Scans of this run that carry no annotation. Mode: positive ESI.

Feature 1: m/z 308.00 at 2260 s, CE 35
++++, over 50%: 244.06,265.97,280.04. +++, 15 to 50%: 202.09. ++, 4 to 15%: 174.97,208.13,209.12,245.06. +, up to 4%: 180.17,216.14,223.05,238.03,251.14.

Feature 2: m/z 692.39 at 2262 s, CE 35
++++, over 50%: 459.31,477.30,639.30. +++, 15 to 50%: 495.30,585.14,603.28,621.35. ++, 4 to 15%: 267.24,285.27,429.37,433.22,441.39,573.24,638.54. +, up to 4%: 367.42,490.96,530.34,567.24,657.03,673.85.

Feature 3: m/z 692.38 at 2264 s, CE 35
++++, over 50%: 459.25,477.34,639.32. +++, 15 to 50%: 267.26,495.28,603.25,621.24. ++, 4 to 15%: 433.27,441.29,573.43,585.34. +, up to 4%: 285.13,367.34,385.44,429.39,529.32,567.47,638.65.

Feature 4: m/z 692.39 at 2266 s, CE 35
++++, over 50%: 459.28,477.34,639.25. +++, 15 to 50%: 495.17,603.31,621.39. ++, 4 to 15%: 267.15,285.29,429.37,433.23,441.34,585.30,656.50. +, up to 4%: 367.24,385.28,456.75,530.21,549.49,567.41,573.45,632.35,675.94.

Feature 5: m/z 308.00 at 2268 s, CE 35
++++, over 50%: 244.07,280.01. +++, 15 to 50%: 201.98,265.94. ++, 4 to 15%: 175.05,208.09,209.11,245.13. +, up to 4%: 180.13,216.05,238.04.

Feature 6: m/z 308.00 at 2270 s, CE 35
++++, over 50%: 244.06,280.06. +++, 15 to 50%: 201.99,265.96. ++, 4 to 15%: 175.04,208.10,209.20,245.17. +, up to 4%: 180.11,216.04,237.96.

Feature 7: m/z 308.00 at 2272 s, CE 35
++++, over 50%: 244.05,265.96,280.00. +++, 15 to 50%: 201.99. ++, 4 to 15%: 174.99,208.08,209.08,245.06. +, up to 4%: 180.17,223.04,238.05.

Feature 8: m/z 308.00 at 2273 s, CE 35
++++, over 50%: 244.05,265.92,280.00. +++, 15 to 50%: 202.04. ++, 4 to 15%: 175.00,208.13,209.18,245.05. +, up to 4%: 180.11,223.00,237.95.

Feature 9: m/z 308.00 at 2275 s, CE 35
++++, over 50%: 244.03,265.93,280.01. +++, 15 to 50%: 202.04. ++, 4 to 15%: 175.07,208.05,209.14,245.12. +, up to 4%: 180.10,216.09,238.08.

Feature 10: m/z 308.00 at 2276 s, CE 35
++++, over 50%: 244.03,265.98,280.01. +++, 15 to 50%: 202.10. ++, 4 to 15%: 175.10,208.07,209.09,245.04. +, up to 4%: 180.07,238.00.

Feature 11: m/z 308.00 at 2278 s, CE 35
++++, over 50%: 244.04,265.95,280.01. +++, 15 to 50%: 201.99. ++, 4 to 15%: 175.03,208.07,209.18,245.06. +, up to 4%: 180.17,238.01.

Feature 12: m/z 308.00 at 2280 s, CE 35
++++, over 50%: 244.06,265.93,279.97. +++, 15 to 50%: 201.97. ++, 4 to 15%: 175.09,208.09,209.10,245.12. +, up to 4%: 180.07,216.10,223.04,238.10.

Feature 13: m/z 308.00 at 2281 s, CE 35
++++, over 50%: 244.06,266.02,280.09. +++, 15 to 50%: 201.98. ++, 4 to 15%: 175.02,208.13,209.15,245.14. +, up to 4%: 180.07,216.12,223.06,238.05.

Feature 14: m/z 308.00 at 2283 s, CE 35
++++, over 50%: 244.03,265.98,280.01. +++, 15 to 50%: 202.09. ++, 4 to 15%: 175.00,208.09,209.19,245.04. +, up to 4%: 180.04,216.11,223.06,238.00.

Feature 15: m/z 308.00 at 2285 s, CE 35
++++, over 50%: 244.06,265.94,279.98. +++, 15 to 50%: 201.98. ++, 4 to 15%: 175.04,208.10,209.17,245.06. +, up to 4%: 180.05,216.02,223.03,238.00.

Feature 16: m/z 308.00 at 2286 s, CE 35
++++, over 50%: 244.04,265.96,280.00. +++, 15 to 50%: 201.99. ++, 4 to 15%: 175.08,208.09,209.19,245.14. +, up to 4%: 180.04,216.17,223.00,238.01.

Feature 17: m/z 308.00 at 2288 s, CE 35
++++, over 50%: 244.06,266.01,280.01. +++, 15 to 50%: 202.05. ++, 4 to 15%: 175.09,208.08,209.15,245.13. +, up to 4%: 180.17,216.13,238.05.

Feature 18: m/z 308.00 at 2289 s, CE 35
++++, over 50%: 244.05,265.95,280.02. +++, 15 to 50%: 201.99. ++, 4 to 15%: 175.01,208.09,209.12,245.08. +, up to 4%: 180.10,222.99,237.98.

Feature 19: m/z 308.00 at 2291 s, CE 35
++++, over 50%: 244.05,265.94,279.98. +++, 15 to 50%: 202.00. ++, 4 to 15%: 175.01,208.08,209.10,245.08. +, up to 4%: 180.03,216.11,223.03,238.10.

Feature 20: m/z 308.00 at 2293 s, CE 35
++++, over 50%: 244.04,266.04,280.02. +++, 15 to 50%: 201.98. ++, 4 to 15%: 175.06,208.09,209.09,245.04. +, up to 4%: 180.08,216.13,238.07.

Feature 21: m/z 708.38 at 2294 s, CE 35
++++, over 50%: 439.30,493.27,655.31. +++, 15 to 50%: 267.18,285.24,421.27,427.29,475.35,511.21,637.29. ++, 4 to 15%: 211.23,283.25,301.20,409.38,457.18,459.22,583.29,619.36,638.20,654.61,673.05,690.40.

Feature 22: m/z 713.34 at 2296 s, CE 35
++++, over 50%: 469.25,485.27,528.25,569.33,611.36,612.32,653.43,695.36. +++, 15 to 50%: 373.13,385.28,429.21,443.22,457.24,499.33,513.26,527.41,541.24,555.25,583.32,597.30,651.39,667.33.

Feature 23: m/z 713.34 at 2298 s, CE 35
++++, over 50%: 469.25,485.28,569.22,611.35,612.32,695.34. +++, 15 to 50%: 373.15,385.20,443.29,457.32,499.29,513.28,527.55,528.38,541.20,555.32,583.33,597.41,651.38,653.37,667.36,696.40.

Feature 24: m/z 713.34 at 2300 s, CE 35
++++, over 50%: 469.24,485.25,528.22,569.33,611.34,612.30,653.31,695.31. +++, 15 to 50%: 373.16,385.21,429.19,499.29,513.33,527.31,541.33,555.24,583.31,597.28,625.35,651.38,667.37,696.36.

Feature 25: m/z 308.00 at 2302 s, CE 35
++++, over 50%: 244.06,265.95,280.03. +++, 15 to 50%: 201.98. ++, 4 to 15%: 175.01,208.11,209.10,245.07. +, up to 4%: 180.02,216.12,222.98,238.06.

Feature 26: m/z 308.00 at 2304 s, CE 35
++++, over 50%: 244.06,265.96,280.01. +++, 15 to 50%: 201.97. ++, 4 to 15%: 175.09,208.09,209.12,245.08. +, up to 4%: 180.16,237.97.

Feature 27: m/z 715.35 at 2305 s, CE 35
++++, over 50%: 553.33. +++, 15 to 50%: 645.30. ++, 4 to 15%: 365.12,483.26,554.33. +, up to 4%: 347.17,421.19,493.19,521.27,549.24,577.25,603.38,617.29,697.40.

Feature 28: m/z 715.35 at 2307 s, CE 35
++++, over 50%: 553.32. +++, 15 to 50%: 645.31. ++, 4 to 15%: 365.18,483.28,554.38. +, up to 4%: 347.11,421.25,493.17,521.33,549.24,577.37,603.32,617.31,697.40.

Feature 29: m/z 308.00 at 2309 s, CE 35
++++, over 50%: 244.06,265.94,280.00. +++, 15 to 50%: 202.00. ++, 4 to 15%: 174.96,208.05,209.07,245.07. +, up to 4%: 180.15,216.15,223.04,238.00.

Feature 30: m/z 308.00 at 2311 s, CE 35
++++, over 50%: 244.04,266.02,279.99. +++, 15 to 50%: 202.04. ++, 4 to 15%: 175.08,208.09,209.18,245.04. +, up to 4%: 180.09,216.10,238.05.

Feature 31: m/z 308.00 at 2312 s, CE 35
++++, over 50%: 244.06,265.93,279.98. +++, 15 to 50%: 202.07. ++, 4 to 15%: 175.09,208.07,209.17,245.15. +, up to 4%: 180.03,216.07,223.04,238.01.

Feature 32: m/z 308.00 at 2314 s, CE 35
++++, over 50%: 244.05,265.94,280.03. +++, 15 to 50%: 202.07. ++, 4 to 15%: 175.05,180.14,208.08,209.08,245.06. +, up to 4%: 216.10,238.02.

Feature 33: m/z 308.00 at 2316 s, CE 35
++++, over 50%: 244.05,265.94,280.01. +++, 15 to 50%: 202.06. ++, 4 to 15%: 175.01,208.09,209.08,245.12. +, up to 4%: 180.10,223.06,237.94.

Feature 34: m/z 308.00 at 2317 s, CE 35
++++, over 50%: 244.05,265.94,280.02. +++, 15 to 50%: 201.99. ++, 4 to 15%: 175.02,208.05,209.17,245.05. +, up to 4%: 180.08,238.00.

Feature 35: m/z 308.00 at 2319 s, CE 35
++++, over 50%: 244.06,265.96,280.03. +++, 15 to 50%: 202.01. ++, 4 to 15%: 175.08,208.06,209.07,245.04. +, up to 4%: 180.16,238.05.

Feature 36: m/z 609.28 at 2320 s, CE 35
++++, over 50%: 397.19,448.24. +++, 15 to 50%: 577.29. ++, 4 to 15%: 195.10,236.16,365.22,368.18,436.18. +, up to 4%: 174.07,224.21,348.31,395.38,434.14,591.28.

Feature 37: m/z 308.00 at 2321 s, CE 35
++++, over 50%: 244.05,266.00,280.02. +++, 15 to 50%: 202.04. ++, 4 to 15%: 174.98,208.04,209.14,245.04. +, up to 4%: 180.04,216.13,223.05,237.94.

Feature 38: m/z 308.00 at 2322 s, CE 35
++++, over 50%: 244.05,265.96,280.01. +++, 15 to 50%: 202.01. ++, 4 to 15%: 175.08,208.07,209.18,245.04. +, up to 4%: 180.17,223.03,237.94.

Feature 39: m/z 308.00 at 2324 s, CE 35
++++, over 50%: 244.05,265.96,280.01. +++, 15 to 50%: 201.99. ++, 4 to 15%: 175.11,208.10,209.18,245.06. +, up to 4%: 180.16,223.00,238.02.

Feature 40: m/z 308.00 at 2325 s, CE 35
++++, over 50%: 244.04,265.94,279.98. +++, 15 to 50%: 201.98. ++, 4 to 15%: 174.99,208.09,209.19,245.08. +, up to 4%: 180.17,216.02,238.05.

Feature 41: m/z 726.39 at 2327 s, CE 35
++++, over 50%: 269.27,349.26,510.24,511.30,528.20. +++, 15 to 50%: 275.23,301.27,351.32,373.25,384.36,395.32,456.30,463.29,467.34,495.15,509.34,529.22,655.39,671.87,673.36,690.07,708.34.

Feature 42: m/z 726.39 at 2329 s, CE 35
++++, over 50%: 269.23,349.21,510.26,511.28,528.30. +++, 15 to 50%: 275.31,284.18,301.52,373.04,384.17,422.27,431.24,438.18,456.19,467.21,493.37,501.31,509.55,553.52,641.56,672.25,673.14.

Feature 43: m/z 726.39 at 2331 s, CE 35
++++, over 50%: 269.25,349.39. +++, 15 to 50%: 275.20,284.16,301.34,351.30,365.30,373.22,381.12,413.21,438.54,455.20,456.36,467.30,495.14,501.34,509.36,510.26,511.30,513.15,641.27,680.38.

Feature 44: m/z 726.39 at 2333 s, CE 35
++++, over 50%: 269.32,349.31,351.28,511.12. +++, 15 to 50%: 302.14,331.27,381.25,413.28,467.00,493.23,501.36,639.35,641.27,657.55,673.49,707.60,708.42. ++, 4 to 15%: 213.13,315.23,513.13,553.54,680.29.

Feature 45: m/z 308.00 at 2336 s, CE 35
++++, over 50%: 244.04,265.93,280.00. +++, 15 to 50%: 201.96. ++, 4 to 15%: 174.99,208.10,209.16,245.13. +, up to 4%: 180.07,238.00.

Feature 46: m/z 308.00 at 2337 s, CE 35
++++, over 50%: 244.06,266.00,279.99. +++, 15 to 50%: 201.96. ++, 4 to 15%: 175.05,208.12,209.18,245.07. +, up to 4%: 180.13,215.97,238.06.

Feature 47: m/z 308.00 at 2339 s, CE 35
++++, over 50%: 244.06,265.98,280.04. +++, 15 to 50%: 202.10. ++, 4 to 15%: 175.11,208.07,209.07,245.11. +, up to 4%: 180.14,216.13,222.99,237.98.

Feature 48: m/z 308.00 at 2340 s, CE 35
++++, over 50%: 244.06,265.96,280.00. +++, 15 to 50%: 202.09. ++, 4 to 15%: 175.10,208.14,209.12,245.15. +, up to 4%: 180.08,238.05.

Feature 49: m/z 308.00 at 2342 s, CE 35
++++, over 50%: 244.09,265.92,280.00. +++, 15 to 50%: 201.99. ++, 4 to 15%: 175.00,208.13,209.20,245.09. +, up to 4%: 180.12,216.07,222.99,238.06.

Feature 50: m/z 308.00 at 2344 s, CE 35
++++, over 50%: 244.06,266.04,279.99. +++, 15 to 50%: 202.01. ++, 4 to 15%: 175.06,208.07,209.09,245.07. +, up to 4%: 180.13,216.11,237.98.

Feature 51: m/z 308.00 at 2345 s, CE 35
++++, over 50%: 244.03,265.98,280.03. +++, 15 to 50%: 202.09. ++, 4 to 15%: 175.10,208.06,209.17,245.14. +, up to 4%: 180.12,216.07,222.99,238.08.

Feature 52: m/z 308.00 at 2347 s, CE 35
++++, over 50%: 244.06,265.97,280.00. +++, 15 to 50%: 202.00. ++, 4 to 15%: 175.00,208.09,209.17,245.07. +, up to 4%: 180.11,216.09,222.95,238.04.

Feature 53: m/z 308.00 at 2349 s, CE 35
++++, over 50%: 244.08,265.98,280.02. +++, 15 to 50%: 201.97. ++, 4 to 15%: 175.00,208.09,209.20,245.13. +, up to 4%: 180.17,216.10,222.95,237.92.

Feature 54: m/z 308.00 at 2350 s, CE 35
++++, over 50%: 244.06,266.01,280.01. +++, 15 to 50%: 201.98. ++, 4 to 15%: 175.01,208.08,209.08,245.05. +, up to 4%: 180.17,216.18,222.95,238.07.

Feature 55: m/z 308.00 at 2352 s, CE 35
++++, over 50%: 244.06,265.93,280.00. +++, 15 to 50%: 201.95. ++, 4 to 15%: 175.04,208.07,209.11,245.08. +, up to 4%: 180.13,216.05,223.02,238.02.

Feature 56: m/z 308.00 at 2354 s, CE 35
++++, over 50%: 244.07,265.91,279.98. +++, 15 to 50%: 201.99. ++, 4 to 15%: 175.00,208.09,209.10,245.14. +, up to 4%: 180.10,216.10,238.02.

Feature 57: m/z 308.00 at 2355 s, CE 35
++++, over 50%: 244.05,265.95,280.01. +++, 15 to 50%: 201.98. ++, 4 to 15%: 174.98,208.07,209.09,245.07. +, up to 4%: 180.08,216.07,222.95,237.99.

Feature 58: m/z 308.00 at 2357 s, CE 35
++++, over 50%: 244.06,265.95,279.98. +++, 15 to 50%: 202.01. ++, 4 to 15%: 175.03,208.10,209.16,245.05. +, up to 4%: 180.07,222.97,238.08.

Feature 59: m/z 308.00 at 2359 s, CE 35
++++, over 50%: 244.06,266.01,280.04. +++, 15 to 50%: 201.98. ++, 4 to 15%: 175.08,208.05,209.06,245.05. +, up to 4%: 180.18,216.11,223.00,238.07.

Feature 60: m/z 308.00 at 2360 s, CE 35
++++, over 50%: 244.04,266.01,279.99. +++, 15 to 50%: 201.99. ++, 4 to 15%: 175.09,208.08,209.08,245.12. +, up to 4%: 180.14,216.12,223.04,237.96.

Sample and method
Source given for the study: Jatropha curcas
Acquired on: LTQ-FT (Thermo Fisher Scientific)
This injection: isolate: KDRI2022_MSR1_SSP003; tissue: leaf; organism: Jatropha curcas
Study: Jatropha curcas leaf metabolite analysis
